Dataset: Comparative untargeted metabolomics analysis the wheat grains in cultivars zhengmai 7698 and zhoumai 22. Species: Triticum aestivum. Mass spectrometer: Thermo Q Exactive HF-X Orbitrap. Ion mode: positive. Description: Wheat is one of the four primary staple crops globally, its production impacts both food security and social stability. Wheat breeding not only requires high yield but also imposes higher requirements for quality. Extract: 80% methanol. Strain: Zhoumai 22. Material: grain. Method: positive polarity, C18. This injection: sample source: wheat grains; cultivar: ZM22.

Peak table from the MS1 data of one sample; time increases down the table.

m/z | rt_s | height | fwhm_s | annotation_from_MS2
537.3030 | 501 | 5.7e7 | 5 |
348.2870 | 501 | 4.2e7 | 6 |
149.0120 | 504 | 1.1e8 | 6 |
540.3058 | 507 | 3.3e7 | 5 |
485.1121 | 509 | 5.4e7 | 4 |
498.2587 | 509 | 3.2e7 | 5 |
701.3708 | 512 | 4.6e8 | 4 |
537.3027 | 512 | 2.2e8 | 5 |
252.2320 | 512 | 6.5e7 | 10 |
359.1716 | 512 | 3.4e7 | 4 |
274.2137 | 512 | 2.3e8 | 11 |
149.0119 | 516 | 1.0e8 | 5 |
344.2555 | 520 | 7.8e7 | 5 |
490.2898 | 520 | 3.5e7 | 6 | LPC 14:0, C22H46NO7P [M+Na]+
540.3052 | 521 | 3.1e8 | 5 | C26H48NNaO7P+
518.3234 | 521 | 2.1e8 | 5 | LPC 18:3, C26H48NO7P [M+H]+
701.3703 | 522 | 1.7e9 | 5 |
359.1715 | 522 | 8.1e7 | 5 |
263.2367 | 522 | 4.9e7 | 5 |
769.3582 | 522 | 3.4e7 | 5 |
355.2837 | 522 | 3.2e7 | 5 |
228.2319 | 523 | 6.8e8 | 5 | C14H30NO+
250.2137 | 523 | 4.7e8 | 4 |
262.2139 | 526 | 5.6e7 | 4 |
240.2320 | 527 | 3.5e7 | 5 |
337.2733 | 527 | 3.5e7 | 12 | C21H37O3+
500.2741 | 527 | 9.2e7 | 5 |
478.2923 | 527 | 5.1e7 | 5 |
627.3343 | 528 | 4.8e7 | 6 | C30H52NaO12+
874.5524 | 529 | 4.3e7 | 43 |
375.2501 | 529 | 1.2e8 | 4 |
321.2397 | 530 | 7.1e7 | 4 |
483.2712 | 530 | 3.4e7 | 5 |
808.5723 | 530 | 4.3e7 | 44 |
539.3182 | 531 | 5.3e8 | 5 |
447.2865 | 533 | 4.0e7 | 5 |
278.2475 | 533 | 1.6e8 | 8 | C18H32NO+
300.2293 | 534 | 6.5e8 | 8 |
261.2211 | 534 | 3.9e7 | 15 | C18H29O+
325.2344 | 537 | 4.5e8 | 5 |
338.1998 | 537 | 6.2e7 | 6 |
529.4698 | 537 | 3.5e7 | 4 |
276.2293 | 538 | 1.9e9 | 5 |
254.2474 | 538 | 1.2e9 | 9 | C16H32NO+
237.2211 | 538 | 5.4e7 | 5 |
516.3056 | 538 | 3.2e7 | 9 |
375.2498 | 538 | 6.8e8 | 5 |
353.2682 | 538 | 6.3e7 | 5 |
116.9860 | 538 | 4.5e7 | 5 |
279.6468 | 538 | 3.4e7 | 5 |
542.3208 | 539 | 6.6e8 | 6 |
520.3391 | 539 | 4.9e8 | 5 |
522.2562 | 539 | 9.3e7 | 10 |
457.2320 | 539 | 4.1e7 | 5 | C21H39NaO7P+
483.2478 | 539 | 3.5e7 | 6 |
500.2740 | 540 | 4.4e8 | 5 |
478.2921 | 540 | 3.3e8 | 5 |
610.3084 | 540 | 4.7e7 | 6 |
184.0733 | 540 | 3.2e7 | 7 |
629.4016 | 540 | 4.2e7 | 6 |
806.5646 | 541 | 3.6e8 | 40 |
337.2732 | 541 | 6.0e7 | 7 |
544.2639 | 541 | 3.1e7 | 5 |
539.3179 | 542 | 1.8e9 | 5 |
278.1454 | 542 | 4.2e7 | 5 |
677.3707 | 543 | 2.0e8 | 5 |
263.2367 | 543 | 6.1e7 | 5 | C18H31O+
355.2838 | 543 | 4.1e7 | 4 | C21H39O4+
306.2788 | 545 | 4.8e7 | 6 |
339.1573 | 546 | 3.9e7 | 6 |
116.9860 | 548 | 4.9e7 | 9 |
504.3054 | 549 | 5.4e7 | 5 |
482.3235 | 549 | 3.7e7 | 5 |
804.5501 | 550 | 7.3e8 | 21 |
872.5375 | 550 | 8.6e7 | 13 |
410.7613 | 550 | 3.7e7 | 13 |
346.2710 | 551 | 4.2e8 | 5 |
351.2501 | 551 | 3.3e7 | 8 |
324.2892 | 551 | 1.5e8 | 5 | C20H38NO2+
242.2476 | 551 | 1.5e8 | 5 |
264.2295 | 551 | 5.9e7 | 4 |
279.6467 | 552 | 1.2e8 | 6 |
1323.8828 | 552 | 4.1e7 | 4 |
542.3205 | 553 | 3.3e9 | 6 |
520.3388 | 553 | 2.9e9 | 6 |
483.2476 | 553 | 2.2e8 | 5 |
610.3084 | 553 | 1.5e8 | 7 |
1039.6708 | 553 | 1.4e8 | 5 |
1061.6527 | 553 | 1.3e8 | 3 |
1301.9009 | 553 | 9.8e7 | 7 |
539.8145 | 553 | 4.0e7 | 5 |
1129.6398 | 553 | 3.1e7 | 4 |
604.2916 | 554 | 3.9e7 | 8 |
419.2746 | 555 | 3.3e7 | 6 |
703.3868 | 555 | 3.8e7 | 5 |
302.2611 | 558 | 5.0e7 | 4 |
581.5012 | 558 | 1.2e8 | 12 |
370.2328 | 558 | 4.9e7 | 14 |
377.2658 | 560 | 5.7e8 | 4 |
476.2746 | 561 | 9.5e7 | 5 | LPE 16:0, C21H44NO7P [M+Na]+
302.2244 | 561 | 8.8e7 | 10 |
454.2925 | 561 | 8.7e7 | 4 | LPE 16:0, C21H44NO7P [M+H]+
302.2713 | 561 | 4.6e7 | 13 |
302.2772 | 561 | 3.6e7 | 10 |
302.2060 | 561 | 3.1e7 | 6 |
263.2366 | 562 | 1.3e9 | 13 | C18H31O+
245.2263 | 562 | 3.6e8 | 14 | C18H29+
302.2655 | 562 | 1.1e8 | 11 |
302.2187 | 562 | 7.2e7 | 3 |
170.1539 | 562 | 4.4e7 | 13 |
156.1383 | 562 | 3.5e7 | 13 |
210.1853 | 562 | 3.2e7 | 12 |
280.2632 | 562 | 4.9e9 | 13 | C18H34NO+
303.2483 | 562 | 2.2e9 | 13 |
198.1853 | 562 | 7.6e7 | 11 |
299.2369 | 562 | 5.7e7 | 11 |
224.2009 | 562 | 3.9e7 | 13 |
109.1014 | 562 | 3.4e7 | 6 |
496.3394 | 562 | 2.0e8 | 6 | LPC 16:0, C24H50NO7P [M+H]+
518.3215 | 562 | 1.9e8 | 7 | C24H50NNaO7P+
438.8647 | 563 | 3.6e7 | 10 |
281.2666 | 563 | 1.0e9 | 13 |
559.5192 | 563 | 5.7e8 | 9 | C36H67N2O2+
553.2511 | 563 | 5.5e7 | 7 |
515.3189 | 563 | 6.7e7 | 5 |
364.2156 | 564 | 1.8e8 | 14 |
531.2691 | 564 | 8.0e7 | 6 |
184.1697 | 564 | 6.1e7 | 12 |
142.1226 | 564 | 3.1e7 | 11 |
302.2450 | 564 | 1.1e10 | 13 |
304.2520 | 564 | 2.2e8 | 13 |
365.2194 | 565 | 4.0e7 | 13 |
339.2501 | 565 | 3.5e7 | 4 |
268.2633 | 566 | 9.6e7 | 8 |
290.2452 | 566 | 8.6e7 | 10 |
717.5252 | 567 | 3.0e7 | 20 |
116.9861 | 567 | 3.2e7 | 4 |
377.2655 | 570 | 7.5e9 | 5 |
782.5682 | 570 | 9.7e8 | 45 |
784.5825 | 570 | 4.3e8 | 64 |
355.2839 | 570 | 2.1e8 | 5 | C21H39O4+
337.2733 | 570 | 2.0e8 | 5 |
439.2364 | 570 | 7.1e7 | 7 |
716.5217 | 570 | 7.1e7 | 20 | PE 34:2, C39H74NO8P [M+H]+
445.2533 | 570 | 6.6e7 | 6 |
760.5840 | 570 | 5.6e7 | 124 | PC 34:1, C42H82NO8P [M+H]+
374.2576 | 570 | 5.5e7 | 4 |
372.3104 | 570 | 4.2e7 | 6 | C21H42NO4+
575.5029 | 570 | 3.8e7 | 20 | C37H67O4+
323.1954 | 570 | 2.1e8 | 5 |
317.1787 | 571 | 3.2e7 | 6 |
738.5037 | 571 | 5.9e7 | 23 | C39H74NNaO8P+
116.9860 | 571 | 3.2e7 | 3 |
544.3369 | 575 | 1.0e8 | 5 |
522.3551 | 575 | 6.9e7 | 5 | LPC 18:1, C26H52NO7P [M+H]+
149.0121 | 575 | 6.8e7 | 12 |
116.9860 | 575 | 3.9e7 | 3 |
541.3342 | 575 | 6.9e7 | 4 |
518.3209 | 577 | 2.3e9 | 5 |
459.2477 | 577 | 1.9e8 | 4 |
586.3086 | 577 | 1.4e8 | 5 |
267.6469 | 577 | 4.0e7 | 4 |
580.2916 | 577 | 3.3e7 | 8 |
496.3389 | 577 | 2.1e9 | 6 |
1013.6533 | 577 | 5.1e7 | 3 | C48H100N2NaO14P2+
515.3130 | 577 | 3.3e7 | 4 |
116.9860 | 577 | 3.2e7 | 4 |
991.6713 | 578 | 9.4e7 | 4 | C48H101N2O14P2+
1277.9013 | 578 | 8.2e7 | 6 |
395.2748 | 578 | 3.8e7 | 6 |
257.2597 | 579 | 4.4e7 | 5 |
256.2631 | 580 | 1.1e10 | 5 |
511.5192 | 580 | 5.6e8 | 4 | C32H67N2O2+
278.2451 | 580 | 5.8e9 | 6 |
533.5011 | 580 | 4.8e8 | 6 | C32H66N2NaO2+
340.2157 | 580 | 8.5e7 | 6 |
372.2418 | 581 | 3.4e7 | 8 |
963.6004 | 584 | 2.9e8 | 17 |
617.5134 | 584 | 4.0e7 | 18 |
116.9860 | 585 | 3.9e7 | 2 |
226.9514 | 585 | 3.8e7 | 11 |
872.5380 | 586 | 3.2e7 | 8 |
348.2870 | 586 | 1.0e8 | 4 |
415.2365 | 588 | 4.6e7 | 4 |
331.2841 | 589 | 4.4e7 | 4 |
421.2535 | 589 | 4.1e7 | 4 |
353.2656 | 589 | 3.9e9 | 5 |
313.2736 | 589 | 1.2e8 | 8 | C19H37O3+
466.3909 | 590 | 3.0e7 | 4 |
544.3371 | 590 | 1.2e8 | 7 |
634.5378 | 590 | 1.2e8 | 5 |
1303.9168 | 590 | 3.2e7 | 6 |
282.2552 | 591 | 9.8e7 | 10 |
304.2343 | 591 | 8.0e7 | 12 |
522.3551 | 591 | 4.4e8 | 6 |
566.5607 | 591 | 4.9e7 | 8 |
114.0915 | 591 | 3.6e7 | 7 |
545.3404 | 591 | 3.6e7 | 8 |
583.5271 | 591 | 3.3e7 | 8 |
265.2524 | 592 | 1.1e9 | 10 | C18H33O+
